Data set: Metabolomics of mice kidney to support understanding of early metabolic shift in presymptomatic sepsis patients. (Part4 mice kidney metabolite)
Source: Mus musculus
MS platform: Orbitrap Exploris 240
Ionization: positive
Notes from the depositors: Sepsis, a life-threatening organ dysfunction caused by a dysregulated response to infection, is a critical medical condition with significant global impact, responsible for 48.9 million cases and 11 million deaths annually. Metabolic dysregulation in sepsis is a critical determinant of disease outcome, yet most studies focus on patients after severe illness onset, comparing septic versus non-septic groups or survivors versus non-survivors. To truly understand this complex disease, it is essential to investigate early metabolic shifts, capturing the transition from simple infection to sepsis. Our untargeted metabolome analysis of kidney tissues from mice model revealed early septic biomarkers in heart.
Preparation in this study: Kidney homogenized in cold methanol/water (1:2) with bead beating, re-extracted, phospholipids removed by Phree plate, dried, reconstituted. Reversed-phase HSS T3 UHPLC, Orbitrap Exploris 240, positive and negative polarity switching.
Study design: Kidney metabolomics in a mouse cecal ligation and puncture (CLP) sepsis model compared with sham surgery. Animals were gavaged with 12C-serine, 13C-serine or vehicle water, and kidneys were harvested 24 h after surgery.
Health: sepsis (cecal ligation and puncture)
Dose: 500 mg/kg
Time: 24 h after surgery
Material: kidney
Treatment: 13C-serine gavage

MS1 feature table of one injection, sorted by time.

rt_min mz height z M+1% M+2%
5.10 245.100 3.8e5 - - -
5.12 284.166 1.8e6 2 26 -
5.12 303.166 1.2e6 - - -
5.12 374.240 1.1e6 - - -
5.12 399.259 7.8e5 2 50 -
5.12 269.113 7.7e5 - - -
5.12 399.923 5.7e5 3 75 -
5.12 420.229 3.9e5 - - -
5.12 422.256 3.9e5 - - -
5.13 428.287 2.2e6 1 22 -
5.13 284.099 1.5e6 - - -
5.13 331.234 1.4e6 1 14 -
5.13 152.057 1.2e6 - - -
5.13 326.182 8.0e5 - - -
5.13 374.204 6.8e5 1 17 -
5.13 490.599 5.4e5 3 65 -
5.13 351.717 4.6e5 - - -
5.13 284.124 4.5e5 - - -
5.13 302.135 4.4e5 - - -
5.13 306.081 4.0e5 - - -
5.14 290.171 1.5e6 1 11 -
5.14 331.198 1.3e6 - - -
5.14 332.182 8.7e5 1 14 -
5.14 522.277 7.7e5 - - -
5.14 484.954 7.6e5 3 79 -
5.14 430.229 7.3e5 - - -
5.14 360.706 6.2e5 - - -
5.14 427.253 5.1e5 - - -
5.14 442.278 4.9e5 1 23 -
5.14 508.288 4.9e5 - - -
5.14 342.127 4.4e5 - - -
5.14 471.220 3.9e5 - - -
5.15 151.096 2.4e6 1 8 -
5.15 405.271 2.1e6 - - -
5.15 225.121 1.9e6 - - -
5.15 387.272 1.2e6 - - -
5.15 529.309 9.7e5 - - -
5.15 285.184 4.7e5 3 54 -
5.15 507.979 4.2e5 3 87 -
5.15 616.341 4.1e5 - - -
5.15 344.674 3.8e5 - - -
5.15 478.244 3.8e5 - - -
5.16 246.145 2.5e6 - - -
5.16 241.118 1.1e6 - - -
5.16 89.060 1.0e6 - - -
5.16 409.220 9.9e5 - - -
5.16 258.145 9.5e5 - - -
5.16 404.952 8.2e5 3 64 -
5.16 485.236 7.9e5 1 22 -
5.16 240.134 7.5e5 - - -
5.16 317.218 7.0e5 - - -
5.16 551.309 6.3e5 2 62 -
5.16 606.924 5.1e5 2 73 -
5.16 286.176 4.8e5 - - -
5.16 529.825 4.5e5 2 39 -
5.16 258.187 4.4e5 - - -
5.16 239.103 3.8e5 - - -
5.17 533.293 2.5e6 1 23 -
5.17 245.113 1.0e6 - - -
5.17 475.288 6.2e5 - - -
5.17 296.124 6.0e5 - - -
5.17 601.836 5.8e5 - - -
5.17 361.208 5.1e5 1 23 -
5.17 388.256 5.1e5 - - -
5.17 495.249 4.5e5 - - -
5.17 368.229 4.1e5 - - -
5.18 292.169 1.7e6 - - -
5.18 90.055 6.5e5 - - -
5.18 506.763 4.3e5 - - -
5.19 275.075 2.3e6 1 12 -
5.19 298.137 2.1e6 - - -
5.19 460.277 1.8e6 1 20 -
5.19 499.288 1.5e6 1 24 -
5.19 253.093 1.2e6 - - -
5.19 215.660 1.1e6 2 22 -
5.19 430.314 1.0e6 1 21 -
5.19 187.108 8.8e5 - - -
5.19 467.225 6.7e5 1 27 -
5.19 345.213 6.2e5 - - -
5.19 243.183 6.1e5 - - -
5.19 398.738 5.9e5 - - -
5.19 291.049 5.7e5 - - -
5.19 274.140 5.4e5 - - -
5.19 114.055 4.9e5 - - -
5.19 485.359 3.8e5 - - -
5.19 347.229 3.8e5 - - -
5.20 253.118 1.9e6 1 14 -
5.20 668.373 6.9e5 - - -
5.20 430.278 5.7e5 1 19 -
5.20 525.327 5.6e5 2 62 -
5.20 290.171 5.1e5 - - -
5.20 294.161 4.8e5 - - -
5.20 799.395 3.8e5 - - -
5.22 400.201 2.0e6 2 39 -
5.22 387.272 1.7e6 1 16 -
5.22 287.171 1.4e6 2 25 -
5.22 573.336 1.2e6 1 27 -
5.22 444.293 1.1e6 1 20 -
5.22 318.185 7.5e5 - - -
5.22 361.245 6.3e5 1 15 -
5.22 423.716 6.0e5 2 49 -
5.22 375.188 5.8e5 - - -
5.22 452.617 5.6e5 3 76 -
5.22 99.044 5.2e5 - - -
5.22 262.645 4.6e5 - - -
5.22 359.204 4.6e5 - - -
5.22 678.422 4.3e5 2 74 -
5.22 344.197 3.9e5 - - -
5.23 215.139 3.1e6 1 11 -
5.23 359.240 1.6e6 1 16 -
5.23 555.253 1.5e6 - - -
5.23 373.185 1.4e6 2 41 -
5.23 243.655 1.0e6 2 21 -
5.23 276.144 9.1e5 - - -
5.23 244.191 6.0e5 - - -
5.23 283.164 4.5e5 - - -
5.23 423.260 4.4e5 - - -
5.23 388.219 4.2e5 - - -
5.24 72.081 2.7e6 1 9 -
5.24 486.304 2.0e6 - - -
5.24 310.140 1.7e6 1 16 -
5.24 208.133 1.0e6 1 14 -
5.24 389.251 5.6e5 1 23 -
5.24 272.172 4.2e5 - - -
5.25 377.240 2.8e6 - - -
5.25 488.283 2.5e6 - - -
5.25 211.105 2.3e6 - - -
5.25 503.282 8.9e5 - - -
5.25 433.273 5.4e5 - - -
5.25 416.262 4.8e5 - - -
5.26 152.057 1.8e6 - - -
5.26 629.326 1.5e6 1 32 -
5.26 549.617 9.0e5 3 82 -
5.26 239.648 8.4e5 - - -
5.26 268.104 7.6e5 - - -
5.26 445.277 6.6e5 - - -
5.26 317.182 5.3e5 - - -
5.26 492.255 4.6e5 2 55 -
5.26 424.199 4.1e5 - - -
5.27 324.192 1.7e6 - - -
5.27 357.213 1.3e6 - - -
5.27 283.129 1.2e6 - - -
5.27 335.151 6.5e5 - - -
5.27 331.198 6.0e5 - - -
5.27 727.861 5.0e5 2 63 -
5.27 485.576 4.8e5 - - -
5.27 304.150 4.7e5 - - -
5.27 387.699 4.6e5 - - -
5.27 451.295 4.5e5 2 50 -
5.27 345.214 4.5e5 - - -
5.27 478.288 4.1e5 - - -
5.27 436.733 3.8e5 - - -
5.28 260.161 2.1e6 - - -
5.28 120.065 1.8e6 - - -
5.28 241.116 1.6e6 - - -
5.28 365.222 1.6e6 2 42 -
5.28 201.123 7.9e5 - - -
5.28 171.113 6.1e5 - - -
5.28 282.143 5.1e5 - - -
5.28 618.310 5.0e5 - - -
5.28 475.632 4.7e5 3 61 -
5.30 283.176 2.5e6 1 13 -
5.30 551.312 1.4e6 2 60 -
5.30 538.826 9.6e5 2 68 -
5.30 359.553 8.9e5 3 60 -
5.30 340.198 6.6e5 - - -
5.31 346.197 1.8e6 - - -
5.31 333.192 1.6e6 - - -
5.31 272.190 1.4e6 2 25 -
5.31 464.235 9.9e5 1 19 -
5.31 431.225 8.7e5 - - -
5.31 381.213 8.2e5 - - -
5.31 578.628 6.6e5 3 100 -
5.31 501.788 5.7e5 2 60 -
5.32 387.272 2.0e6 1 19 -
5.32 132.102 1.6e6 - - -
5.32 235.111 1.6e6 - - -
5.32 409.220 1.5e6 - - -
5.32 229.663 1.1e6 2 20 -
5.32 365.128 7.6e5 - - -
5.32 544.346 6.6e5 - - -
5.32 533.236 6.2e5 - - -
5.32 368.229 4.4e5 - - -
5.33 239.137 2.1e6 - - -
5.33 245.150 1.7e6 2 23 -
5.33 402.246 1.3e6 1 18 -
5.33 361.245 1.3e6 1 15 -
5.33 320.175 9.9e5 - - -
5.33 489.292 8.3e5 - - -
5.33 455.284 8.2e5 - - -
5.33 580.349 7.4e5 2 63 -
5.33 370.209 6.2e5 - - -
5.33 387.236 4.8e5 3 52 -
5.34 480.282 3.0e6 1 26 4
5.34 277.164 1.8e6 2 27 -
5.34 430.278 1.1e6 1 26 -
5.34 302.196 8.3e5 - - -
5.34 192.138 8.1e5 1 16 -
5.34 586.831 7.5e5 - - -
5.34 388.256 6.1e5 - - -
5.34 330.166 5.7e5 - - -
5.34 317.219 4.5e5 - - -
5.34 396.224 4.2e5 2 44 -
5.34 348.177 3.9e5 - - -
5.35 153.041 1.8e6 - - -
5.35 451.267 1.5e6 - - -
5.35 292.169 1.5e6 - - -
5.35 285.083 1.3e6 - - -
5.35 359.229 1.2e6 - - -
5.35 417.198 1.0e6 1 15 -
5.35 307.065 8.7e5 - - -
5.35 347.193 8.5e5 - - -
5.35 345.225 7.0e5 - - -
5.35 637.355 6.4e5 2 64 -
5.35 297.108 6.1e5 - - -
5.35 244.171 4.8e5 - - -
5.35 375.188 4.3e5 1 18 -
5.35 389.203 3.9e5 - - -
5.35 369.175 3.8e5 - - -
5.36 235.658 2.4e6 2 21 -
5.36 517.977 1.5e6 3 90 -
5.36 470.309 1.4e6 1 25 -
5.36 587.352 1.2e6 1 30 -
5.36 391.183 7.2e5 1 13 -
5.36 130.086 6.9e5 - - -
5.36 771.397 6.3e5 2 94 -
5.36 389.250 6.2e5 - - -
5.36 311.124 5.9e5 - - -
5.36 511.793 5.6e5 2 59 -
5.36 514.600 5.5e5 3 102 -
5.36 363.753 5.4e5 2 41 -
5.36 373.256 5.1e5 - - -
5.36 292.133 4.8e5 - - -
5.36 293.113 4.6e5 - - -
5.36 298.164 4.3e5 - - -
5.36 586.361 4.3e5 2 60 -
5.37 267.643 2.6e6 2 24 -
5.37 534.279 1.8e6 1 24 9
5.37 499.239 1.7e6 1 25 -
5.37 321.706 1.5e6 2 29 -
5.37 335.704 1.4e6 2 35 -
5.37 594.686 1.1e6 3 128 -
5.37 279.134 9.9e5 1 12 -
5.37 531.177 7.8e5 - - -
5.37 275.125 6.6e5 - - -
5.37 266.092 6.0e5 - - -
5.37 374.183 5.9e5 - - -
5.37 294.689 4.6e5 - - -
5.37 556.260 4.3e5 - - -
5.37 782.418 4.2e5 - - -
5.37 316.127 4.1e5 - - -
5.37 730.036 3.9e5 - - -
5.38 421.193 2.2e6 1 18 -
5.38 538.802 2.0e6 2 57 -
5.38 443.175 9.0e5 - - -
5.38 577.281 8.2e5 2 69 -
5.38 389.239 7.9e5 1 17 -
5.38 290.171 7.7e5 - - -
5.38 416.262 7.4e5 1 20 -
5.38 424.741 5.3e5 2 50 -
5.38 359.537 5.2e5 - - -
5.38 530.239 4.3e5 - - -
5.38 307.205 3.8e5 2 44 -
5.40 331.234 3.1e6 - - -
5.40 303.145 2.4e6 1 13 -
5.40 150.055 1.2e6 - - -
5.40 81.033 1.0e6 - - -
5.40 337.080 7.8e5 - - -
5.40 403.219 6.4e5 - - -
5.40 442.235 5.6e5 2 50 -
5.40 410.725 5.4e5 - - -
5.40 136.062 4.5e5 - - -
5.40 182.081 4.2e5 - - -
5.40 332.171 3.9e5 - - -
5.41 424.212 2.6e6 2 43 -
5.41 459.252 1.1e6 2 48 -
5.41 375.235 9.1e5 - - -
5.41 338.202 4.2e5 - - -
5.42 485.359 2.2e6 1 30 -
5.42 359.265 1.5e6 1 18 -
5.42 285.083 1.1e6 - - -
5.42 584.297 8.3e5 2 62 -
5.42 514.262 7.1e5 - - -
5.42 153.041 6.5e5 - - -
5.42 431.219 6.0e5 2 40 -
5.42 307.065 5.9e5 - - -
5.42 411.225 5.2e5 2 46 -
5.42 490.765 4.2e5 2 54 -
5.42 474.268 3.8e5 - - -
5.43 445.770 9.9e5 - - -
5.43 278.117 7.1e5 - - -
5.44 467.741 1.3e6 2 52 -
5.44 505.791 9.9e5 2 54 -
5.44 144.065 8.7e5 - - -
5.44 372.704 8.2e5 2 38 -
5.44 345.250 6.1e5 - - -
5.44 583.284 5.9e5 - - -
5.44 282.142 5.0e5 - - -
5.44 452.250 4.8e5 - - -
5.44 520.255 4.2e5 - - -
5.45 241.118 1.4e6 - - -
5.45 495.286 1.1e6 2 56 -
5.45 235.111 1.1e6 - - -
5.45 374.198 9.5e5 2 38 -
5.45 298.115 9.0e5 - - -
5.45 747.389 8.5e5 - - -
5.45 373.256 5.5e5 - - -
5.45 393.250 5.0e5 - - -
5.45 259.129 4.8e5 - - -
5.45 330.526 4.3e5 - - -
5.46 445.277 2.7e6 1 19 4
5.46 252.109 1.9e6 1 10 -
5.46 147.047 1.7e6 - - -
5.46 104.053 1.6e6 - - -
5.46 318.202 9.7e5 1 17 -
5.46 423.235 6.3e5 - - -
5.46 504.257 5.9e5 1 20 -
5.46 405.198 4.3e5 - - -
5.46 390.187 4.1e5 - - -
5.46 136.062 3.9e5 - - -
5.47 551.319 2.1e6 1 28 -
5.47 281.113 2.1e6 1 15 -
5.47 465.293 1.9e6 2 55 -
5.47 338.171 1.3e6 1 16 -
5.47 247.129 1.2e6 - - -
5.47 430.217 6.4e5 - - -
5.47 381.213 5.9e5 - - -
5.47 518.236 5.8e5 - - -
5.47 438.743 4.7e5 - - -
5.48 361.198 2.2e6 1 19 -
5.48 265.195 1.8e6 2 21 -
5.48 468.748 8.5e5 2 52 -
5.48 567.791 5.6e5 2 58 -
5.48 529.382 5.0e5 - - -
5.48 343.713 4.2e5 - - -
5.48 386.186 3.9e5 1 29 -
5.48 315.208 3.8e5 - - -
5.50 340.198 1.9e6 1 14 -
5.50 414.264 1.8e6 2 44 -
5.50 331.234 8.4e5 - - -
5.50 306.701 8.3e5 2 28 -
5.50 401.287 6.8e5 - - -
5.50 252.159 5.8e5 1 17 -
5.50 444.318 4.7e5 - - -
5.50 265.182 4.1e5 - - -
5.50 546.339 3.9e5 2 72 -
5.50 451.267 3.9e5 - - -
5.50 372.170 3.8e5 - - -
5.51 373.706 2.9e6 2 40 -
5.51 288.192 2.5e6 - - -
5.51 306.166 1.6e6 - - -
5.51 393.225 1.2e6 - - -
5.51 328.148 1.1e6 - - -
5.51 310.140 1.1e6 - - -
5.51 433.751 1.1e6 - - -
5.51 501.719 9.2e5 2 47 -
5.51 310.176 8.8e5 1 16 -
5.51 199.144 5.6e5 - - -
5.51 389.690 5.3e5 - - -
5.51 375.716 4.9e5 - - -
5.51 267.098 4.7e5 - - -
5.51 332.170 4.1e5 - - -
5.51 290.160 3.8e5 - - -
5.52 219.134 2.5e6 - - -
5.52 354.115 1.8e6 - - -
5.52 746.403 1.7e6 1 36 -
5.52 543.799 1.7e6 2 58 -
5.52 290.171 8.2e5 - - -
5.52 303.166 8.1e5 - - -
5.52 430.278 5.7e5 - - -
5.52 325.148 5.6e5 - - -
5.52 370.208 5.6e5 - - -
5.52 541.310 5.2e5 - - -
5.52 434.279 5.2e5 2 56 -
5.52 598.817 4.5e5 2 64 -
5.52 279.137 4.3e5 - - -
5.52 133.061 4.3e5 - - -
5.52 309.692 3.9e5 - - -
5.52 214.119 3.8e5 - - -
5.53 196.118 2.2e6 1 10 -
5.53 157.110 1.7e6 - - -
5.53 265.079 1.6e6 - - -
5.53 431.261 1.3e6 - - -
5.53 574.313 1.1e6 - - -
5.53 387.271 1.0e6 - - -
5.53 402.271 8.9e5 1 18 -
5.53 156.104 8.5e5 - - -
5.53 359.228 8.2e5 - - -
5.53 137.087 8.1e5 - - -
5.53 401.185 7.8e5 - - -
5.53 474.256 6.9e5 2 46 -
5.53 456.293 6.2e5 - - -
5.53 126.118 5.9e5 - - -
5.53 347.266 5.6e5 - - -
5.53 474.735 4.1e5 - - -
5.54 276.155 2.5e6 - - -
5.54 104.053 2.3e6 - - -
5.54 127.050 1.4e6 - - -
5.54 187.108 1.4e6 - - -
5.54 298.137 1.2e6 - - -
